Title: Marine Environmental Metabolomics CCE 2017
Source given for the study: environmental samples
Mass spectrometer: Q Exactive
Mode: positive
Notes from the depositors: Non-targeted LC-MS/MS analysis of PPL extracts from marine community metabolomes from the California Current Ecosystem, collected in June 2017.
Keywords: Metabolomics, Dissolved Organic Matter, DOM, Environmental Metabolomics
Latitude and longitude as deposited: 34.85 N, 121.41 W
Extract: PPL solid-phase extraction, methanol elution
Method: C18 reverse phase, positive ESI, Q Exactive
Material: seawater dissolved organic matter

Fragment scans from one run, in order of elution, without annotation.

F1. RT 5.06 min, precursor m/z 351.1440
mz,intensity
145.101,21
157.101,29
159.117,20
161.096,22
171.117,33
173.096,23
185.096,26
185.132,25
187.112,21
189.091,22
197.133,21
199.112,34
201.127,23
203.107,22
213.128,34
217.123,30
227.107,34
227.143,22
229.122,20
231.138,30
241.123,46
243.138,31
245.117,36
259.133,51
269.117,45
269.153,27
273.113,22
287.128,66
287.164,40
297.148,20
305.138,57
315.122,56
315.159,40
333.134,69
333.171,38
351.144,100

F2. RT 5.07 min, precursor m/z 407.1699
mz,intensity
145.101,19
157.101,18
171.116,16
173.096,18
187.112,15
189.091,15
199.111,17
215.106,16
227.107,17
239.142,16
241.122,22
255.139,26
269.118,18
269.151,20
279.138,19
281.153,17
283.132,25
297.112,16
297.148,46
299.164,19
301.143,22
315.122,19
315.159,24
325.143,41
329.139,19
343.117,20
343.155,55
347.150,19
353.138,16
361.133,22
361.165,33
371.150,42
371.192,17
389.113,23
389.160,58
407.170,100

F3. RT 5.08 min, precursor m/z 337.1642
mz,intensity
107.086,27
109.065,27
119.085,29
145.101,32
157.101,33
159.117,34
161.096,29
171.117,37
173.096,29
175.112,27
185.096,30
185.132,33
187.112,31
189.091,30
201.127,28
203.107,34
213.128,34
217.123,49
227.107,39
227.143,41
229.122,31
231.102,29
231.138,41
245.117,48
245.153,42
255.138,59
259.133,26
273.112,62
273.148,80
291.122,52
291.159,43
301.107,33
301.143,88
319.118,49
319.155,100
337.165,70

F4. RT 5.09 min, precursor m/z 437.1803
mz,intensity
83.049,37
109.065,42
119.086,42
123.080,40
135.080,32
157.101,36
173.096,35
199.112,40
211.112,39
213.128,34
215.107,40
225.128,33
227.107,35
243.138,39
253.122,35
255.139,38
257.117,36
267.138,52
281.153,40
283.133,35
285.112,32
309.148,56
313.143,59
327.122,37
327.159,59
331.153,40
337.143,43
345.133,36
355.154,91
373.120,51
373.167,100
383.150,37
391.176,35
401.160,85
419.130,42
419.177,95

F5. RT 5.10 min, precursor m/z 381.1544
mz,intensity
119.086,26
145.102,30
157.101,33
159.117,29
161.096,26
173.096,33
183.117,31
187.112,31
201.091,27
203.106,29
211.113,26
215.107,34
225.128,31
229.122,55
243.138,41
253.122,28
255.138,30
257.117,40
271.133,69
273.148,34
275.128,38
289.143,48
299.128,70
299.164,42
303.123,30
317.138,100
317.175,34
321.134,27
327.123,26
327.159,34
335.149,65
345.134,73
345.171,46
363.144,98
363.181,39
381.151,95

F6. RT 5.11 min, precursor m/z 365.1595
mz,intensity
109.065,24
145.101,25
157.101,33
161.096,23
171.117,34
173.096,25
183.117,22
185.133,24
187.112,28
199.112,31
201.127,25
203.107,36
213.127,39
217.122,25
227.107,33
227.143,26
229.122,24
231.138,22
241.122,39
245.117,22
255.138,49
257.154,32
259.133,34
273.112,28
273.148,37
283.133,47
287.128,30
301.107,28
301.143,99
305.138,27
319.118,25
319.154,50
329.139,66
347.112,29
347.150,100
365.161,89

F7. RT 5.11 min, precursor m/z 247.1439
mz,intensity
93.070,2
105.070,2
107.086,2
111.044,4
124.087,2
131.086,4
133.101,3
135.117,9
145.101,3
147.117,2
149.096,4
157.101,4
159.081,2
159.117,6
160.076,6
160.113,2
161.096,7
161.133,2
173.097,3
173.133,4
174.092,12
174.128,8
176.144,2
178.124,2
184.113,2
187.112,10
188.107,21
189.092,3
201.126,5
202.123,44
204.138,14
206.118,3
229.091,2
229.124,3
230.118,41
247.145,100

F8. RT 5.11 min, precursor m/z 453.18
mz,intensity
107.086,42
109.065,41
119.085,51
135.081,35
147.081,33
159.081,39
159.117,34
161.097,39
173.096,36
185.096,44
187.112,34
215.108,39
223.112,33
229.123,34
241.123,36
269.117,39
281.152,43
283.133,44
297.148,35
301.140,46
307.131,37
311.127,34
325.144,67
329.138,40
343.155,75
353.138,67
361.165,35
371.147,98
371.189,42
389.160,66
393.155,39
399.143,40
417.153,91
435.166,100
447.346,74
453.174,92

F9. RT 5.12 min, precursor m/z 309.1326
mz,intensity
107.086,27
109.065,21
119.086,29
133.101,33
145.101,26
147.117,21
157.102,32
159.117,43
161.096,35
171.117,40
173.096,22
173.133,35
175.112,44
177.092,22
185.132,23
187.112,26
189.091,27
189.127,28
199.112,40
201.127,28
203.107,64
217.122,78
219.138,23
227.107,37
229.122,22
231.101,27
245.117,81
245.154,45
249.112,24
263.128,76
273.112,46
273.143,31
277.073,52
291.123,89
291.159,54
309.133,100

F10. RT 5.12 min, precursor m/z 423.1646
mz,intensity
107.086,23
157.101,25
163.075,25
177.092,24
183.117,22
187.112,24
199.112,26
211.112,24
225.127,23
229.122,23
241.123,25
253.123,24
255.138,25
257.117,23
267.137,25
269.153,24
271.133,27
285.148,25
295.132,26
295.169,22
299.128,34
313.143,55
317.138,22
331.154,32
341.138,55
341.175,39
345.134,22
359.149,65
359.187,24
369.130,29
369.174,22
377.160,43
387.140,53
387.188,32
405.152,71
423.162,100

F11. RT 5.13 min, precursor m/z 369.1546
mz,intensity
83.049,26
109.065,24
119.085,25
157.101,28
159.080,25
159.117,26
161.096,24
171.117,24
173.096,28
175.112,28
187.111,25
189.090,24
199.112,27
203.107,30
205.086,24
213.127,35
217.122,45
231.138,33
241.122,39
243.138,24
245.117,43
259.132,74
261.147,25
269.119,27
277.143,28
287.127,78
291.122,34
305.138,100
307.237,24
315.122,40
323.149,45
325.249,27
333.133,77
333.169,27
351.145,81
369.152,25

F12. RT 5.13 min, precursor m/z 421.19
mz,intensity
109.065,27
145.101,19
157.101,20
161.096,20
173.096,19
189.092,19
199.113,20
211.112,20
241.123,22
251.145,20
267.138,20
269.117,20
269.153,25
279.138,20
283.132,28
297.148,26
311.127,28
311.164,31
313.142,20
315.159,23
321.148,19
329.138,26
329.175,20
339.123,28
339.160,39
343.155,22
357.133,37
357.171,44
367.155,20
375.140,35
375.183,24
385.121,20
385.165,37
403.138,42
403.183,55
421.190,100

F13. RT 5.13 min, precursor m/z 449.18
mz,intensity
93.070,34
95.049,43
107.086,33
109.065,49
119.085,40
121.101,31
123.081,33
133.101,33
135.080,38
157.101,30
159.080,31
173.096,40
175.075,38
177.092,31
189.091,31
211.111,36
215.107,33
239.143,32
255.138,38
279.137,44
297.148,33
321.148,54
323.164,38
325.143,56
339.159,69
341.176,40
349.142,34
357.170,33
367.154,83
385.127,31
385.167,88
403.176,41
413.155,78
413.200,37
431.173,100
447.346,79

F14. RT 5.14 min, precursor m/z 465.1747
mz,intensity
95.049,17
105.070,19
109.065,24
123.081,17
135.080,17
151.076,17
157.101,19
159.081,19
161.096,20
177.091,19
201.091,19
211.112,19
215.108,19
231.101,17
237.128,19
255.138,18
295.133,17
313.143,26
337.142,18
341.140,26
355.154,37
365.138,17
373.167,22
383.146,36
383.191,26
387.144,19
401.159,49
411.142,19
411.181,19
419.170,25
429.148,37
429.199,19
447.162,52
447.343,39
448.197,23
465.175,100

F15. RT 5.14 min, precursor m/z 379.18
mz,intensity
145.101,26
157.101,32
171.117,32
173.096,26
183.117,30
185.096,26
185.133,26
197.133,32
213.127,29
225.127,26
227.107,32
227.143,28
229.122,30
241.122,45
243.138,29
255.138,37
259.133,28
269.118,38
269.153,57
271.135,28
273.149,38
287.128,44
287.164,34
297.112,29
297.148,57
301.143,34
315.122,63
315.159,82
325.143,29
333.133,60
333.170,53
343.118,33
343.155,65
361.128,61
361.167,80
379.177,100

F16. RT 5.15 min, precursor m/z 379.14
mz,intensity
157.101,28
161.096,20
171.117,29
173.096,20
183.117,28
185.096,19
185.133,19
199.112,20
213.127,20
225.128,23
227.107,25
227.143,19
229.123,21
241.123,28
243.138,20
255.102,18
255.138,30
269.117,36
269.153,38
271.133,23
273.114,21
273.147,22
287.128,33
287.164,19
297.112,20
297.148,51
315.122,41
315.159,65
325.144,21
333.134,32
333.170,28
343.117,26
343.155,48
361.128,44
361.167,63
379.137,100

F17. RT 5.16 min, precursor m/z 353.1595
mz,intensity
107.086,21
119.086,24
133.101,22
145.101,23
157.102,24
159.117,28
161.096,29
171.117,27
173.096,30
173.132,22
187.112,31
199.112,21
201.128,34
203.106,27
215.107,33
217.123,24
225.128,25
229.122,39
233.117,22
243.102,25
243.138,61
245.154,23
247.132,32
261.112,25
261.149,28
271.133,67
275.128,30
289.107,34
289.143,100
299.128,26
307.117,23
307.154,45
317.138,74
335.112,31
335.149,88
353.161,48

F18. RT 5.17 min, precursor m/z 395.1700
mz,intensity
107.085,29
135.080,27
157.101,30
171.117,27
173.096,29
185.132,27
187.112,37
197.132,28
201.091,33
211.112,29
215.108,28
225.127,32
229.122,36
243.138,46
257.117,29
257.153,32
267.138,40
269.154,28
271.133,52
285.112,37
285.148,55
289.143,35
295.133,32
303.122,27
303.159,38
313.143,90
317.138,35
331.117,41
331.154,100
335.149,28
341.139,42
349.166,43
359.149,88
377.122,30
377.160,90
395.171,87

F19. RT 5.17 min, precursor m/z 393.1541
mz,intensity
157.101,22
171.117,16
173.097,14
183.117,17
185.096,13
187.111,16
197.132,16
211.112,15
213.127,15
215.107,16
227.107,16
229.123,15
237.127,15
239.144,16
241.122,21
255.138,23
257.153,14
267.138,14
269.117,18
273.148,14
283.133,38
283.169,14
285.148,16
287.128,17
301.143,39
311.127,35
311.163,23
315.122,15
329.138,63
329.175,32
347.149,47
357.134,39
357.171,22
375.144,62
375.183,24
393.154,100

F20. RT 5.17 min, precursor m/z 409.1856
mz,intensity
157.101,43
171.118,36
173.096,34
183.117,36
187.112,38
199.112,42
211.113,35
213.128,37
215.107,39
225.127,38
241.122,38
253.123,45
255.138,47
257.117,43
267.138,38
271.133,50
281.153,49
285.113,36
285.149,46
299.128,74
299.163,51
301.143,37
303.123,37
309.149,35
313.143,36
317.139,50
327.123,61
327.159,100
345.134,100
345.171,75
355.155,50
363.141,51
373.120,51
373.168,83
391.131,84
391.183,72

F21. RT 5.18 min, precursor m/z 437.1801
mz,intensity
107.085,35
109.065,34
119.086,41
123.081,35
157.102,34
173.096,33
175.075,33
189.091,37
199.112,38
215.107,41
227.107,40
241.122,35
253.122,45
267.138,49
269.153,31
271.133,34
281.153,49
285.149,32
295.133,43
299.128,31
309.148,44
313.143,40
327.122,42
327.159,85
337.143,47
341.139,32
345.172,34
355.117,39
355.154,88
373.125,43
373.167,86
383.147,51
391.130,37
391.182,42
401.159,95
419.174,100

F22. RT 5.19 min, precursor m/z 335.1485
mz,intensity
105.070,15
143.085,17
145.101,18
157.101,27
159.117,20
161.096,16
171.117,25
173.096,17
183.116,20
185.132,20
187.111,21
189.091,22
197.133,18
199.112,20
201.127,25
211.112,24
215.107,26
215.143,17
225.127,26
227.143,24
229.122,39
243.101,17
243.138,43
245.154,16
253.122,24
257.117,27
271.133,66
271.169,22
275.128,20
289.143,66
299.127,31
299.164,24
317.101,17
317.139,75
317.176,37
335.149,100

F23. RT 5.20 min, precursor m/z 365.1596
mz,intensity
109.065,26
119.086,23
145.101,28
157.101,26
159.117,23
171.117,33
173.096,30
185.133,29
187.112,21
199.112,22
201.091,21
203.107,21
209.133,21
213.128,31
227.107,31
227.143,24
229.122,23
241.123,36
245.117,24
255.138,49
257.153,23
259.133,41
273.112,23
273.148,47
283.132,46
287.128,24
301.107,28
301.143,100
311.127,21
319.154,64
329.138,60
329.175,24
347.111,24
347.149,87
347.187,21
365.160,96

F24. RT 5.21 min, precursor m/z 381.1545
mz,intensity
109.065,21
119.086,24
145.101,23
157.101,27
171.117,29
175.112,23
185.132,22
187.112,29
199.112,26
201.091,21
203.106,26
215.107,31
225.128,22
227.143,23
229.122,40
243.138,36
253.122,26
255.137,25
257.117,38
271.133,56
273.149,26
275.128,28
289.143,43
299.127,65
299.163,32
303.123,24
317.138,100
317.174,29
327.122,28
327.159,22
335.149,47
345.134,68
345.171,40
363.145,84
363.182,31
381.153,69

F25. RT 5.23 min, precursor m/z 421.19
mz,intensity
107.086,23
119.085,26
135.080,30
161.096,26
171.117,26
223.114,25
225.128,24
227.107,28
241.123,26
253.123,22
265.125,24
267.138,26
269.118,24
269.153,24
283.133,32
293.154,25
297.113,24
297.149,29
311.128,37
311.164,42
315.122,23
315.159,24
329.138,30
339.123,24
339.160,58
343.156,24
357.133,47
357.171,69
367.154,31
375.140,44
375.186,34
385.127,23
385.166,58
403.137,54
403.182,75
421.190,100

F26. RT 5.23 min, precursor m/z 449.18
mz,intensity
95.049,33
97.065,36
105.070,32
109.065,47
119.085,39
123.080,37
135.080,49
147.080,32
157.101,44
161.096,39
173.096,35
177.091,36
195.117,34
199.112,37
213.090,33
213.127,40
229.122,35
279.137,34
281.154,33
297.148,41
311.127,36
311.164,35
325.144,47
339.159,60
341.175,32
343.156,40
357.170,40
367.155,74
367.193,33
385.126,34
385.166,94
403.179,56
413.156,69
413.201,33
431.171,100
447.348,94

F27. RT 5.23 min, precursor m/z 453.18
mz,intensity
93.070,39
107.086,39
109.065,39
119.086,34
121.101,42
123.081,41
135.081,37
161.097,42
175.112,39
177.091,40
187.112,43
189.091,41
199.111,36
215.107,34
241.123,37
255.138,43
267.138,37
271.133,35
283.133,53
285.149,34
297.148,42
301.142,35
325.143,67
329.138,37
343.155,46
353.140,43
361.166,37
371.146,81
371.187,44
389.159,81
399.143,37
399.181,38
407.170,35
417.150,100
435.162,87
447.346,74

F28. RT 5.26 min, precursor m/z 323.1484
mz,intensity
105.070,25
107.085,25
119.085,26
131.085,26
133.101,34
145.101,40
147.081,27
157.101,39
159.117,33
161.096,32
171.117,39
173.096,29
173.132,28
175.112,30
185.132,37
187.112,32
189.091,28
189.127,33
199.112,36
203.107,41
213.127,39
217.122,48
231.101,33
231.138,55
241.122,45
245.117,30
259.133,91
263.126,25
277.107,28
277.143,69
287.128,59
287.164,35
305.102,28
305.138,100
305.174,35
323.150,90

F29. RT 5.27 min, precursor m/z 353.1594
mz,intensity
123.081,26
133.101,24
145.101,28
157.101,27
159.117,36
161.096,26
171.117,33
173.096,29
173.132,24
185.132,25
187.111,30
191.107,30
201.127,36
215.107,39
217.123,29
225.128,24
229.123,44
233.117,25
243.101,26
243.138,60
245.154,29
247.132,35
261.112,25
261.148,45
271.133,75
275.128,36
289.107,27
289.143,100
293.139,26
299.128,27
307.154,47
317.138,79
317.174,25
335.112,29
335.149,99
353.160,74

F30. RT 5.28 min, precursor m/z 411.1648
mz,intensity
107.085,32
109.065,27
119.085,29
133.101,32
145.102,29
147.081,29
157.102,28
161.097,30
173.096,38
199.112,30
201.091,28
215.107,27
227.108,29
229.123,26
241.122,40
243.138,31
255.137,35
259.133,41
273.147,31
283.133,47
285.148,31
287.128,42
301.143,56
311.127,37
319.154,41
329.138,79
329.175,30
333.133,36
347.149,100
351.143,28
357.133,45
365.160,50
375.141,79
375.186,34
393.153,96
411.160,55

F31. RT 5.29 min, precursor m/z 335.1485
mz,intensity
119.085,18
143.085,16
145.101,18
157.101,25
159.117,23
171.117,22
173.096,21
173.132,14
175.112,15
183.117,19
185.096,16
185.133,16
187.112,19
197.133,19
199.112,15
201.091,15
201.127,23
211.112,20
215.107,22
215.143,18
217.122,14
225.127,22
227.143,17
229.122,41
243.138,45
253.122,20
257.116,19
271.133,62
271.169,22
275.128,21
289.144,60
299.128,38
299.164,22
317.139,70
317.175,28
335.149,100

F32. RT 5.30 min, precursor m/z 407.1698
mz,intensity
107.086,19
119.085,19
145.101,19
157.102,18
159.081,17
171.117,21
187.112,21
197.133,20
199.111,20
211.112,19
215.108,17
225.128,19
227.108,18
229.122,22
237.128,19
241.123,23
243.138,20
255.138,27
269.153,24
279.138,20
283.133,27
297.148,48
301.142,21
315.122,17
315.159,36
325.143,36
325.180,20
329.138,21
343.155,61
345.170,18
353.138,21
361.165,34
371.150,47
371.190,20
389.160,69
407.169,100

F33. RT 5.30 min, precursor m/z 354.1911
mz,intensity
133.101,6
159.081,6
171.117,4
173.096,14
175.112,13
177.091,4
187.111,5
201.091,6
213.128,7
215.143,4
217.122,5
219.101,4
223.112,5
227.143,4
231.138,7
241.123,4
255.138,14
257.153,9
259.133,15
273.112,4
273.148,15
275.164,22
277.142,4
283.132,10
290.143,6
291.122,6
291.159,8
301.143,24
308.152,5
318.140,6
319.118,7
319.154,25
336.146,10
337.128,7
337.164,100
354.196,10

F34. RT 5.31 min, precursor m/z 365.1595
mz,intensity
119.086,24
145.101,27
157.101,34
159.080,21
159.117,24
171.117,28
173.096,27
185.096,21
185.132,22
187.111,26
197.132,22
199.112,28
201.127,25
213.127,38
217.122,22
227.143,27
229.123,23
231.138,23
241.122,33
255.138,53
257.153,28
259.133,36
273.113,23
273.149,41
283.133,50
287.128,28
301.107,22
301.143,86
305.138,24
319.154,60
329.138,71
329.175,28
347.112,21
347.150,92
347.186,21
365.160,100

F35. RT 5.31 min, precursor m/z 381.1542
mz,intensity
119.085,26
145.101,29
159.117,30
171.117,36
173.096,25
183.117,28
185.132,29
187.112,34
189.091,26
201.127,26
203.106,31
211.112,31
215.107,33
225.128,31
229.122,53
243.138,51
253.122,33
255.137,29
257.117,35
271.133,62
271.169,28
273.148,29
275.128,27
289.143,44
299.127,60
299.163,51
303.122,30
317.138,100
317.175,43
327.159,37
335.149,59
345.133,79
345.171,56
363.144,84
363.182,38
381.154,71

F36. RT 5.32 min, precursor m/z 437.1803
mz,intensity
83.049,40
105.070,36
109.065,52
119.086,45
133.101,36
135.080,37
145.102,41
159.117,37
161.096,35
185.096,38
187.113,43
199.111,38
211.113,40
225.128,48
229.124,47
241.123,36
243.102,36
253.121,46
267.138,50
271.133,41
285.148,37
295.132,36
309.148,67
311.164,40
313.143,48
327.159,77
337.143,38
345.171,36
355.155,100
359.149,43
373.126,36
373.164,94
383.145,44
391.182,54
401.160,100
419.172,89

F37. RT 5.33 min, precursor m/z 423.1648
mz,intensity
107.085,16
133.101,19
135.080,16
145.101,17
171.117,18
215.106,17
225.129,16
229.122,18
241.123,16
253.123,25
255.138,19
267.138,19
269.154,16
271.133,24
295.132,23
295.169,19
297.148,16
299.128,21
313.142,36
317.138,17
323.126,16
323.164,22
331.154,24
341.138,39
341.176,34
359.149,48
359.187,20
363.144,17
369.132,17
369.172,21
377.159,28
387.140,44
387.188,22
405.150,55
405.196,21
423.160,100

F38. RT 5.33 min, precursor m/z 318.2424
mz,intensity
81.070,2
93.070,1
95.085,2
105.070,1
107.085,1
109.101,1
119.085,1
121.101,1
133.101,1
137.133,1
145.101,1
147.116,1
159.117,2
161.133,3
173.133,4
177.090,1
187.148,1
201.164,3
219.101,1
219.137,2
221.154,5
229.195,7
241.194,1
255.123,1
261.184,1
271.205,2
272.132,1
272.167,1
289.216,14
300.090,1
300.125,2
300.162,1
300.198,1
300.229,2
301.216,3
318.242,100

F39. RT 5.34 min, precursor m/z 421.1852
mz,intensity
107.085,16
109.065,14
157.101,15
185.096,16
195.117,15
203.107,14
211.112,16
215.107,15
225.128,17
229.122,14
241.122,16
255.138,18
267.138,15
269.117,19
269.153,17
283.133,21
293.153,18
297.148,21
311.127,18
311.164,29
315.159,17
321.147,17
329.138,21
329.175,17
339.160,28
343.155,17
357.133,23
357.171,37
367.154,18
375.139,22
375.185,19
385.127,19
385.169,35
403.138,33
403.181,38
421.190,100

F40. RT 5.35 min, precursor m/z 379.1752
mz,intensity
119.086,28
157.101,27
159.081,23
171.117,30
185.132,28
187.112,28
199.112,32
211.112,23
213.127,28
215.107,29
227.107,28
227.142,30
229.122,32
241.122,40
241.159,24
243.138,31
255.138,48
269.117,40
269.153,48
273.148,32
287.129,33
287.164,38
297.113,32
297.148,67
301.143,31
315.122,49
315.159,88
319.154,24
325.143,25
333.133,53
333.171,43
343.117,30
343.155,68
361.128,52
361.166,93
379.177,100
